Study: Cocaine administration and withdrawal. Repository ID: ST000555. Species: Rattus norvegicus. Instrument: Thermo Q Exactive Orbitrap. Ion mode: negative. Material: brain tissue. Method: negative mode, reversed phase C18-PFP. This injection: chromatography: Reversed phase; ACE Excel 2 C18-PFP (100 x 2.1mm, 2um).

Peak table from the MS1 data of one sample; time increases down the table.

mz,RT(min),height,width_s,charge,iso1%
903.2,2.92,6.9e3,2,-,-
853.1,2.92,6.6e3,4,1,65
853.9,2.92,6.1e3,8,-,-
502.3,2.92,5.9e3,4,-,-
708.0,2.92,5.9e3,3,-,-
973.0,2.92,5.7e3,8,-,-
466.1,2.92,5.6e3,3,-,-
581.1,2.93,3.2e4,2,1,35
583.1,2.93,2.4e4,2,1,31
679.9,2.93,1.6e4,2,-,-
423.1,2.93,1.5e4,6,-,-
560.0,2.93,1.2e4,3,-,-
624.2,2.93,1.1e4,4,1,32
558.5,2.93,1.1e4,2,-,-
445.9,2.93,1.0e4,2,-,-
540.2,2.93,9.5e3,3,-,-
932.3,2.93,9.4e3,4,-,-
413.3,2.93,8.7e3,2,-,-
965.2,2.93,8.1e3,3,1,89
169.1,2.93,7.1e3,6,-,-
751.2,2.93,6.9e3,2,-,-
944.0,2.93,6.6e3,3,-,-
278.1,2.93,6.5e3,3,-,-
804.0,2.93,6.3e3,2,-,-
773.8,2.93,6.1e3,3,-,-
980.3,2.93,5.9e3,6,-,-
628.1,2.93,5.9e3,2,-,-
795.0,2.93,5.8e3,4,-,-
403.1,2.93,5.7e3,4,-,-
443.9,2.93,3.6e4,2,-,-
783.1,2.93,2.7e4,2,1,50
371.1,2.93,2.0e4,3,1,34
681.9,2.93,1.3e4,2,-,-
585.2,2.93,1.3e4,3,1,20
733.9,2.93,8.2e3,5,-,-
799.1,2.93,7.8e3,2,1,54
240.2,2.93,7.0e3,5,-,-
957.9,2.93,6.9e3,3,-,-
995.0,2.93,6.9e3,6,-,-
984.1,2.93,6.5e3,3,-,-
221.1,2.93,6.3e3,4,-,-
425.1,2.93,6.1e3,5,-,-
817.4,2.93,6.0e3,3,-,-
960.7,2.93,5.7e3,3,-,-
991.9,2.94,2.1e4,3,1,40
991.0,2.94,1.8e4,5,1,62
272.1,2.94,1.4e4,4,1,27
731.3,2.94,8.9e3,3,-,-
491.0,2.94,8.7e3,3,-,-
293.2,2.94,7.9e3,2,-,-
883.6,2.94,7.2e3,6,-,-
698.5,2.94,7.2e3,5,-,-
831.9,2.94,6.1e3,1,-,-
747.2,2.95,2.2e4,4,1,35
338.2,2.95,1.4e4,2,-,-
161.1,2.95,1.4e4,2,-,-
884.5,2.95,7.8e3,4,1,60
732.0,2.95,7.5e3,3,-,-
701.0,2.95,6.4e3,6,-,-
888.7,2.95,2.8e4,3,-,-
964.0,2.95,1.1e4,3,-,-
729.2,2.95,6.5e3,5,-,-
383.1,2.95,6.1e3,7,-,-
785.9,2.96,1.9e4,3,1,39
767.0,2.96,1.0e4,3,-,-
458.1,2.96,9.7e3,5,-,-
601.9,2.97,1.8e4,2,-,-
690.4,2.97,5.5e3,3,-,-
382.0,2.98,1.6e4,4,-,-
603.9,2.98,1.1e4,2,-,-
667.1,2.98,9.6e3,2,-,-
384.1,2.98,9.5e3,4,-,-
765.9,2.98,6.3e3,4,-,-
777.1,2.99,1.6e4,3,1,54
733.3,2.99,7.3e3,4,1,26
669.0,2.99,6.8e3,4,-,-
715.5,2.99,6.6e3,2,-,-
737.9,3.00,2.8e4,2,1,34
760.1,3.00,9.7e3,3,1,33
504.1,3.00,8.3e3,2,1,25
758.1,3.00,8.0e3,2,-,-
642.4,3.00,6.4e3,4,-,-
796.2,3.00,5.6e3,3,-,-
750.3,3.01,3.6e4,4,-,-
892.4,3.01,2.1e4,3,-,-
241.2,3.01,1.7e4,2,-,-
271.1,3.01,1.6e4,2,-,-
287.1,3.01,1.6e4,2,1,13
759.3,3.01,1.0e4,3,-,-
574.1,3.01,5.9e3,4,-,-
773.1,3.02,3.2e4,3,1,39
903.8,3.02,2.5e4,2,1,56
775.2,3.02,1.6e4,3,1,66
242.2,3.02,9.5e3,2,-,-
848.7,3.02,6.4e3,5,1,81
377.2,3.02,2.3e4,2,1,21
397.1,3.02,1.4e4,3,-,-
770.4,3.02,1.4e4,3,1,58
306.2,3.02,1.1e4,3,-,-
338.3,3.02,9.2e3,3,-,-
772.4,3.02,8.8e3,2,-,-
903.2,3.02,5.8e3,3,-,-
428.2,3.02,5.8e3,3,-,-
471.2,3.03,3.6e4,2,1,24
847.0,3.03,1.5e4,2,-,-
700.9,3.03,1.1e4,2,-,-
887.8,3.03,9.6e3,3,-,-
227.1,3.03,7.9e3,3,-,-
795.0,3.03,6.1e3,3,-,-
253.2,3.04,2.1e4,2,-,-
372.1,3.04,1.4e4,2,-,-
888.1,3.04,1.3e4,3,1,33
465.2,3.04,8.9e3,2,1,40
374.3,3.04,7.2e3,3,-,-
973.1,3.05,5.5e3,4,-,-
309.1,3.05,1.8e4,2,1,29
429.2,3.05,7.5e3,3,-,-
713.3,3.05,7.3e3,2,1,60
300.2,3.05,6.6e3,2,-,-
793.1,3.05,6.5e3,3,-,-
507.3,3.06,7.5e3,3,-,-
314.2,3.06,7.2e3,2,-,-
301.1,3.06,6.0e3,4,-,-
880.1,3.07,3.4e4,2,1,34
970.1,3.07,2.0e4,3,1,45
373.1,3.07,1.3e4,4,-,-
283.1,3.08,1.8e4,3,-,-
638.8,3.08,1.8e4,2,1,32
816.1,3.08,8.5e3,6,-,-
207.1,3.08,7.3e3,2,-,-
781.1,3.08,5.9e3,3,1,43
681.2,3.08,5.8e3,2,-,-
586.3,3.08,5.6e3,5,1,31
304.2,3.08,5.6e3,4,-,-
796.1,3.08,5.5e3,3,1,68
530.4,3.08,4.0e4,2,-,-
553.1,3.08,3.3e4,2,1,42
224.1,3.08,2.5e4,2,-,-
841.0,3.08,1.7e4,2,1,21
287.1,3.08,1.4e4,2,-,-
575.2,3.08,1.4e4,2,1,31
281.1,3.08,1.2e4,2,-,-
328.1,3.08,8.5e3,2,-,-
363.1,3.08,7.4e3,2,-,-
280.1,3.08,7.0e3,2,-,-
926.8,3.08,6.9e3,2,-,-
820.9,3.08,6.7e3,3,-,-
470.3,3.09,2.4e4,2,-,-
349.0,3.09,1.7e4,3,-,-
305.1,3.09,9.1e3,3,-,-
820.1,3.09,7.3e3,2,-,-
916.7,3.09,7.1e3,1,-,-
656.3,3.09,6.8e3,5,1,57
345.1,3.09,6.4e3,2,-,-
809.0,3.09,5.9e3,4,-,-
666.6,3.10,1.8e4,3,1,54
559.8,3.10,1.2e4,3,-,-
739.1,3.10,7.5e3,4,-,-
560.8,3.10,7.2e3,2,-,-
991.8,3.10,6.0e3,5,-,-
889.4,3.11,1.2e4,4,1,43
228.1,3.13,3.7e4,2,-,-
627.9,3.13,1.3e4,3,-,-
472.3,3.13,9.7e3,2,-,-
527.0,3.13,9.7e3,4,-,-
803.8,3.13,9.4e3,4,-,-
774.7,3.13,9.2e3,4,-,-
327.9,3.13,8.4e3,4,1,32
791.9,3.13,8.3e3,3,-,-
802.5,3.13,7.4e3,3,-,-
545.1,3.13,6.9e3,2,-,-
346.2,3.13,6.0e3,3,-,-
312.2,3.13,5.6e3,3,-,-
897.7,3.13,5.5e3,4,-,-
629.8,3.14,3.3e4,2,1,42
773.8,3.14,2.2e4,3,1,56
775.8,3.14,1.9e4,3,-,-
229.2,3.14,1.4e4,2,1,18
789.9,3.14,1.4e4,2,1,55
787.7,3.14,1.3e4,1,1,48
225.1,3.14,1.2e4,3,-,-
771.8,3.14,1.2e4,4,-,-
750.0,3.14,1.1e4,2,1,74
998.1,3.14,8.5e3,4,-,-
789.1,3.14,6.6e3,3,-,-
360.2,3.14,6.5e3,3,-,-
883.2,3.14,6.5e3,2,-,-
769.9,3.14,5.9e3,2,-,-
190.0,3.14,5.9e3,2,-,-
856.3,3.14,5.9e3,2,1,79
633.0,3.14,5.7e3,3,1,56
413.2,3.14,5.5e3,2,-,-
507.0,3.14,4.1e4,3,1,42
511.0,3.14,3.9e4,3,1,18
998.7,3.14,3.6e4,2,1,38
754.0,3.14,3.4e4,2,1,53
752.1,3.14,2.9e4,2,-,-
996.8,3.14,2.2e4,2,1,58
776.8,3.14,1.8e4,2,1,58
756.0,3.14,1.5e4,3,1,57
629.0,3.14,1.3e4,2,-,-
895.8,3.14,1.0e4,3,-,-
524.9,3.14,8.0e3,3,-,-
758.1,3.14,7.4e3,2,1,42
526.1,3.14,7.3e3,4,-,-
448.2,3.14,6.7e3,3,-,-
385.2,3.14,6.6e3,2,-,-
556.7,3.14,6.4e3,4,-,-
702.8,3.15,3.8e4,1,1,37
700.8,3.15,2.9e4,2,1,62
994.8,3.15,2.5e4,3,1,45
795.0,3.15,1.5e4,2,1,34
235.1,3.15,1.3e4,2,-,-
793.4,3.15,1.2e4,3,-,-
792.8,3.15,1.1e4,4,-,-
794.0,3.15,9.9e3,2,-,-
743.1,3.15,9.4e3,2,1,47
627.2,3.15,8.3e3,4,-,-
903.0,3.15,7.7e3,4,-,-
642.3,3.15,6.7e3,3,-,-
861.7,3.15,6.5e3,4,-,-
862.9,3.15,6.4e3,6,1,43
561.9,3.15,5.6e3,4,-,-
695.2,3.15,5.6e3,2,-,-
300.2,3.15,5.5e3,4,-,-
858.5,3.16,1.2e4,2,1,39
326.0,3.16,9.8e3,4,-,-
744.8,3.16,7.0e3,2,-,-
515.3,3.16,6.6e3,2,-,-
759.9,3.16,6.4e3,2,-,-
873.3,3.16,6.2e3,3,-,-
588.9,3.16,5.9e3,5,1,60
742.3,3.16,5.5e3,4,-,-
500.2,3.17,6.7e3,4,-,-
319.1,3.17,5.8e3,5,-,-
458.1,3.17,2.6e4,4,1,26
717.4,3.18,6.0e3,4,-,-
745.9,3.19,5.5e3,5,-,-
431.2,3.20,1.8e4,3,1,39
361.1,3.20,9.9e3,2,-,-
712.3,3.20,9.3e3,3,-,-
691.4,3.20,8.7e3,2,-,-
537.4,3.21,6.2e3,2,1,45
223.2,3.21,6.0e3,3,-,-
981.8,3.21,5.5e3,6,-,-
739.9,3.21,1.6e4,3,-,-
975.2,3.21,8.0e3,3,1,41
988.1,3.21,7.8e3,6,1,69
922.0,3.21,6.1e3,5,-,-
974.6,3.22,1.6e4,3,-,-
285.2,3.23,9.8e3,3,-,-
980.3,3.23,7.7e3,4,-,-
990.8,3.23,7.3e3,3,1,57
973.6,3.23,5.5e3,4,-,-
951.6,3.24,1.3e4,3,1,32
488.2,3.24,1.3e4,2,1,30
962.5,3.24,6.8e3,2,-,-
965.3,3.25,1.5e4,2,1,32
742.1,3.25,8.7e3,4,-,-
935.9,3.26,6.0e3,2,-,-
458.2,3.26,2.7e4,2,1,32
926.9,3.26,1.2e4,3,-,-
319.9,3.26,7.2e3,3,-,-
636.3,3.26,6.6e3,3,-,-
555.5,3.26,6.4e3,2,-,-
403.2,3.27,7.3e3,2,1,32
409.3,3.27,6.8e3,4,1,41
675.1,3.28,3.7e4,2,1,28
359.2,3.28,1.2e4,2,-,-
346.2,3.28,1.1e4,2,1,23
801.4,3.28,1.1e4,2,-,-
941.4,3.28,7.8e3,2,1,69
800.9,3.29,1.6e4,2,-,-
390.2,3.30,1.3e4,2,1,28
990.6,3.30,5.7e3,4,-,-
263.0,3.30,1.8e4,2,-,-
787.5,3.30,6.4e3,6,-,-
596.6,3.30,6.3e3,3,-,-
914.1,3.30,6.2e3,4,1,40
958.7,3.30,6.0e3,2,-,-
873.4,3.30,5.9e3,2,-,-
588.1,3.31,8.3e3,4,-,-
322.2,3.31,6.5e3,2,-,-
197.0,3.31,6.4e3,3,-,-
851.0,3.31,6.1e3,4,-,-
637.9,3.31,5.6e3,3,1,36
787.2,3.32,1.2e4,2,-,-
784.3,3.32,1.2e4,2,-,-
959.1,3.32,8.8e3,4,-,-
590.3,3.32,5.5e3,3,-,-
973.7,3.33,7.7e3,2,-,-
780.4,3.34,1.8e4,2,1,49
865.1,3.34,1.2e4,2,-,-
558.3,3.34,1.1e4,3,1,34
243.2,3.34,1.1e4,2,-,-
476.2,3.34,9.9e3,2,1,36
240.1,3.34,6.6e3,2,-,-
708.5,3.34,7.7e3,4,-,-
923.5,3.34,7.5e3,2,-,-
986.5,3.34,6.6e3,5,-,-
719.6,3.35,1.0e4,3,-,-
893.9,3.35,8.2e3,2,-,-
987.3,3.35,7.5e3,2,-,-
867.1,3.35,6.3e3,3,-,-
670.1,3.35,6.0e3,3,-,-
960.4,3.35,5.9e3,3,-,-
359.3,3.36,7.5e3,4,-,-
350.2,3.37,2.8e4,2,1,23
304.2,3.37,1.8e4,2,1,14
493.3,3.37,1.6e4,2,1,28
741.7,3.37,8.8e3,3,-,-
405.3,3.37,7.3e3,3,1,28
421.3,3.37,6.1e3,2,-,-
796.7,3.38,1.4e4,4,-,-
372.2,3.38,6.4e3,2,-,-
995.4,3.38,6.4e3,3,-,-
279.2,3.38,6.1e3,2,-,-
431.2,3.39,3.2e4,2,1,30
796.5,3.39,1.5e4,4,1,61
213.1,3.39,1.3e4,2,-,-
597.6,3.39,1.0e4,2,-,-
409.3,3.39,5.7e3,3,-,-
460.3,3.39,1.4e4,2,1,33
292.2,3.39,1.0e4,2,1,30
943.9,3.39,6.8e3,4,-,-
540.3,3.40,2.8e4,2,-,-
322.2,3.40,1.8e4,2,1,23
190.1,3.40,1.0e4,3,1,23
383.2,3.40,6.0e3,3,1,23
967.0,3.40,5.8e3,2,1,78
720.6,3.41,1.8e4,3,1,62
946.2,3.41,1.1e4,4,1,62
975.5,3.41,6.1e3,3,-,-
488.3,3.42,1.2e4,2,1,31
815.0,3.42,1.1e4,4,1,28
931.3,3.42,9.2e3,4,1,90
487.3,3.42,6.5e3,3,-,-
818.7,3.43,1.6e4,2,-,-
787.6,3.43,1.5e4,3,1,60
898.5,3.43,5.8e3,1,-,-
783.2,3.44,1.9e4,3,1,32
281.1,3.44,1.8e4,2,1,27
324.3,3.44,1.6e4,3,1,28
774.1,3.44,1.4e4,2,-,-
866.4,3.46,2.5e4,3,1,79
634.7,3.46,2.3e4,2,-,-
993.8,3.46,1.6e4,3,1,46
938.6,3.46,1.3e4,4,-,-
979.6,3.46,1.0e4,2,1,40
862.1,3.46,8.8e3,2,-,-
619.3,3.46,6.6e3,3,-,-
948.6,3.46,6.4e3,3,-,-
966.6,3.46,6.2e3,4,-,-
861.4,3.46,6.1e3,4,-,-
908.4,3.46,5.9e3,3,-,-
965.9,3.46,5.8e3,7,-,-
824.8,3.47,3.0e4,2,1,7
381.3,3.47,1.3e4,2,1,21
947.8,3.47,1.2e4,2,1,62
989.9,3.47,1.0e4,2,-,-
593.8,3.47,8.0e3,5,-,-
924.6,3.47,7.1e3,4,-,-
765.6,3.47,6.9e3,2,-,-
979.0,3.47,5.7e3,7,-,-
851.1,3.47,2.5e4,3,-,-
925.5,3.47,2.1e4,2,1,43
659.7,3.47,1.3e4,3,-,-
936.4,3.47,1.0e4,3,-,-
888.6,3.47,6.6e3,3,-,-
906.5,3.48,1.2e4,3,-,-
129.1,3.48,7.4e3,4,-,-
443.4,3.48,7.1e3,2,-,-
698.6,3.48,6.5e3,4,1,46
792.0,3.49,1.8e4,3,1,31
708.7,3.49,1.6e4,3,-,-
493.3,3.49,1.5e4,2,1,25
386.3,3.49,1.4e4,2,1,35
477.3,3.49,6.5e3,3,1,51
759.1,3.50,1.5e4,2,-,-
801.8,3.50,1.4e4,3,1,39
996.3,3.50,1.2e4,2,-,-
848.8,3.50,1.2e4,4,-,-
995.6,3.50,8.8e3,3,-,-
873.2,3.50,8.3e3,3,-,-
390.2,3.50,6.5e3,2,-,-
801.6,3.51,1.9e4,3,1,29
922.4,3.51,9.5e3,4,-,-
870.4,3.51,8.3e3,2,1,71
758.3,3.51,6.3e3,4,-,-
323.2,3.51,5.8e3,3,-,-
195.1,3.52,1.2e4,3,1,25
467.1,3.52,1.1e4,2,1,30
679.3,3.53,7.7e3,3,-,-
372.3,3.53,5.7e3,4,-,-
375.1,3.54,9.6e3,2,-,-
207.1,3.54,6.8e3,3,-,-
239.0,3.54,6.4e3,3,-,-
415.2,3.54,5.9e3,2,1,39
872.7,3.55,2.2e4,3,-,-
708.6,3.55,2.0e4,2,-,-
